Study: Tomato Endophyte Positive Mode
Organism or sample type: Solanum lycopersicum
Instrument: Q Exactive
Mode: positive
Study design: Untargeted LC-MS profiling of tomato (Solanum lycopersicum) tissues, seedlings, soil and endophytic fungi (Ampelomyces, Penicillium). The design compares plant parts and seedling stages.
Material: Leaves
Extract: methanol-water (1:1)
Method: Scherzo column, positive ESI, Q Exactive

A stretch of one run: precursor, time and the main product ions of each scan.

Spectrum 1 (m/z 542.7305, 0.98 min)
# Product m/z,Abundance
122.924,100
206.886,58
290.847,18

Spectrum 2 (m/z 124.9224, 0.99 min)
# Product m/z,Abundance
81.045,100
96.928,17
99.107,7
102.022,11
124.923,34

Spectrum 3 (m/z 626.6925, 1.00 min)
# Product m/z,Abundance
122.924,100
206.886,60
290.847,44

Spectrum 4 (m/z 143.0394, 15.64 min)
# Product m/z,Abundance
78.997,6
79.018,31
88.023,20
97.008,47
101.950,5
102.013,6
120.024,100
137.971,11

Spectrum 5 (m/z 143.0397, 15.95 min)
# Product m/z,Abundance
71.952,10
97.008,14
101.950,34
119.960,30
120.024,35
137.971,100

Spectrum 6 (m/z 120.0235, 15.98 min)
# Product m/z,Abundance
71.952,9
78.997,12
97.008,100
101.950,18
102.013,5
102.091,18
120.024,95
